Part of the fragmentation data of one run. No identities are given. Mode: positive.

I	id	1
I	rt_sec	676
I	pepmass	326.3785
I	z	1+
MZ	I
88.0800	42
122.0232	64
147.1632	73
183.1497	87
199.0601	103
201.1016	67
221.0074	80
225.2860	45
240.2735	85
243.2829	844
251.0476	78
266.1281	46
268.1548	76
284.2290	180
289.2207	83
291.1393	79
294.1869	53
308.2353	1000
309.2809	581
312.1343	47

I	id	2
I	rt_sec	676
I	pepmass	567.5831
MZ	I
210.0258	65
263.2498	47
284.3508	290
295.2421	132
311.2310	59
346.3281	102
373.4546	42
399.1757	49
401.2856	1000
436.3637	74
438.3672	50
455.4193	47
462.3939	44
476.9369	85
477.7252	50
480.4668	54
483.0629	91
494.4216	46
507.4314	137
508.1503	68
509.1618	114
527.0950	52
529.1084	95
530.4129	45
531.3395	102
535.4498	42
549.8669	278
550.6216	201

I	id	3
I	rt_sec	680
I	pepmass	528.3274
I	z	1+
MZ	I
121.0779	93
131.0074	1000
197.0595	471
207.0854	205
209.0807	123
223.0791	109
225.0829	572
251.0821	555
287.1879	48
301.1345	866
303.0386	99
327.1398	66
329.1701	141
355.2133	114
405.2229	728

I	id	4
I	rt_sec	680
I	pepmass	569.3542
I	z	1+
MZ	I
295.2102	690
296.2133	1000
339.2380	55
340.2415	115
402.2775	121

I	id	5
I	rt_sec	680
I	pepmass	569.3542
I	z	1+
MZ	I
295.1444	119
296.1367	149
401.2276	398
402.2267	1000

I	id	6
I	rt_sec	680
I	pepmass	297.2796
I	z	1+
MZ	I
296.1451	16
296.2384	394
296.2612	6
296.2964	9
297.0571	6
297.1516	8
297.2171	5
297.2429	85
297.2798	1000
297.3294	10
297.3401	9

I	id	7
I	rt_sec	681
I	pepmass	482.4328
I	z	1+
MZ	I
130.0867	1000
175.1448	563
308.2960	559
482.4334	782

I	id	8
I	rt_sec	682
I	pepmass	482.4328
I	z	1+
MZ	I
130.0000	1000
175.0897	790
308.2644	450
465.4474	46

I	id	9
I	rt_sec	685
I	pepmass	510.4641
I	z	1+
MZ	I
336.3166	1000
437.3020	465

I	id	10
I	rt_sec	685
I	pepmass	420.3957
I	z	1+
MZ	I
118.0878	56
131.0425	714
180.1169	48
181.0178	100
247.3063	58
253.2006	120
254.2071	103
272.3255	110
285.2268	73
287.2976	85
309.1952	69
318.0391	48
321.6523	82
333.2950	62
345.2596	93
346.3790	672
360.2931	46
361.2499	62
364.1364	182
375.4067	60
385.4011	84
388.4363	189
392.3624	375
393.1834	99
401.4554	64
402.4628	327
403.4377	1000
405.8881	68

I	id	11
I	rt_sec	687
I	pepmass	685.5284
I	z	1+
MZ	I
227.1555	391
255.1728	499
311.2245	104
312.3536	189
322.1688	107
429.4764	121
459.4078	208
506.7314	145
510.4065	103
518.2215	171
522.2485	123
570.5207	104
597.5989	165
600.5267	140
624.0604	121
626.4475	112
627.4730	420
646.7703	232
647.5734	154
648.8121	1000
649.6976	373
656.2263	268
659.1211	102
664.5626	177
666.7721	355
667.6238	574
674.6181	113
676.3137	104

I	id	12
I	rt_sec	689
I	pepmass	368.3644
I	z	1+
MZ	I
95.0860	304
100.0421	255
126.0104	234
132.0740	250
136.9523	255
165.9100	263
167.0564	258
238.1959	249
269.1914	872
295.2820	258
327.0785	295
345.7682	257
350.3428	1000
354.1098	309
358.3561	271

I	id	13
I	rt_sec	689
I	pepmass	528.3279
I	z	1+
MZ	I
121.0422	110
131.0112	1000
197.0447	480
207.0436	154
209.0376	114
223.1122	112
225.0846	498
251.1100	588
276.2406	42
287.1557	55
301.1099	762
303.1021	87
327.1880	60
329.2361	105
355.1739	95
405.2197	604
425.4226	98
510.5242	50
519.3740	40

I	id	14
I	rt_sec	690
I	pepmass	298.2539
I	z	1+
MZ	I
297.1517	7
297.2425	72
297.2806	122
297.3346	73
298.0810	10
298.1618	33
298.1948	9
298.2542	1000
298.2789	50
298.3078	16
298.3410	11

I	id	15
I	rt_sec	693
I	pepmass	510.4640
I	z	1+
MZ	I
130.0867	497
437.3754	1000
510.4650	226

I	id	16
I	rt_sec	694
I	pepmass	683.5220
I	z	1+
MZ	I
227.1427	1000
255.1912	866
267.1891	90
306.9985	131
353.4003	87
407.2815	94
434.2155	128
497.5773	98
505.5210	137
516.1616	448
537.4012	97
547.1248	178
557.3390	101
569.2385	207
570.0670	107
588.1904	140
590.0922	96
608.7495	92
625.2634	161
644.7197	233
645.6001	455
646.6534	961
647.6569	345
664.8148	272
665.5711	314
666.6335	300
671.7214	411
674.3484	180

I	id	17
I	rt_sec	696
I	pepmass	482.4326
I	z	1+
MZ	I
130.0867	1000
175.1448	576
308.2960	533
482.4333	776

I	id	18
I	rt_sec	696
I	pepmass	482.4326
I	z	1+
MZ	I
129.9791	1000
175.0748	804
308.2795	456
464.2050	48
465.3195	59

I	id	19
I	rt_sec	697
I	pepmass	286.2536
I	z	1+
MZ	I
285.2422	63
285.2993	158
286.0681	15
286.1281	7
286.1597	65
286.1944	6
286.2073	6
286.2306	15
286.2539	1000
286.3117	55

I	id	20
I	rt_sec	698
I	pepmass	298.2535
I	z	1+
MZ	I
297.1498	7
297.2413	60
297.2801	32
297.3356	824
297.3589	17
298.0804	13
298.1617	30
298.2539	1000
298.2780	23
298.3058	14
298.3380	116

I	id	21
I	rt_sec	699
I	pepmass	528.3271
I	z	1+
MZ	I
117.0171	124
131.0102	240
235.0913	1000
311.1487	43

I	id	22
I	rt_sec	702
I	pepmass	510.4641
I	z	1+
MZ	I
130.0867	490
437.3754	1000
510.4651	184

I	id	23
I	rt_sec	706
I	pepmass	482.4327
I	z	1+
MZ	I
130.0425	897
175.1280	732
283.1490	76
308.2932	517
366.4497	45
381.3987	1000
450.4872	94
464.3236	135
465.4498	190

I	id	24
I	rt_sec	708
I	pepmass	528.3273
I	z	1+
MZ	I
116.9904	138
130.9862	219
235.0618	1000
311.1171	50

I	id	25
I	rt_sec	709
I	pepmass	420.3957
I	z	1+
MZ	I
131.0586	331
171.1544	266
191.2369	143
196.2327	172
253.2740	323
254.1749	309
274.2804	188
275.8397	201
280.0541	155
284.2110	370
286.3129	141
294.2617	139
300.2016	176
303.3712	277
308.2561	148
337.1837	193
338.1796	140
343.2460	149
359.1395	190
360.1456	141
384.3044	277
385.3115	493
386.1906	162
388.3241	251
392.2149	785
393.4315	214
402.2693	1000
403.3903	969

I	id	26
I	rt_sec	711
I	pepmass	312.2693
MZ	I
311.2592	218
311.3158	385
312.0853	9
312.1779	62
312.2401	18
312.2698	1000
312.3202	265
312.3640	47

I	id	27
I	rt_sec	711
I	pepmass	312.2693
MZ	I
109.0829	101
114.1505	106
128.1335	122
128.9696	47
130.1506	82
136.0799	107
143.1456	145
158.2023	55
172.2151	134
178.1345	56
182.0338	44
184.2352	102
206.2562	47
221.2414	68
225.1951	69
228.2581	192
233.2398	88
241.2843	161
247.3044	83
254.3021	45
267.2675	132
270.2720	162
270.9901	73
284.2730	91
294.3051	1000
310.7281	45

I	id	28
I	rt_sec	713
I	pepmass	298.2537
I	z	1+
MZ	I
297.1496	7
297.2422	53
297.2804	115
297.3347	41
298.0815	10
298.1610	34
298.2044	7
298.2542	1000
298.2788	44
298.3094	167
298.3394	13

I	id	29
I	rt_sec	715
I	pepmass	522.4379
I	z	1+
MZ	I
311.2993	177
505.3084	1000
505.9292	807

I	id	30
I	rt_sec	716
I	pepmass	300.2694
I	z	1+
MZ	I
299.1689	11
299.2578	297
299.3149	247
300.0938	16
300.1458	311
300.1759	110
300.2698	1000
300.3199	27

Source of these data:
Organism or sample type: Homo sapiens
Instrument: LTQ Orbitrap Velos
Sample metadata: material: cells; strain: HEK293T-ACE2; treatment: SARS-CoV-2 infection (USA-WA1/2020)
Study: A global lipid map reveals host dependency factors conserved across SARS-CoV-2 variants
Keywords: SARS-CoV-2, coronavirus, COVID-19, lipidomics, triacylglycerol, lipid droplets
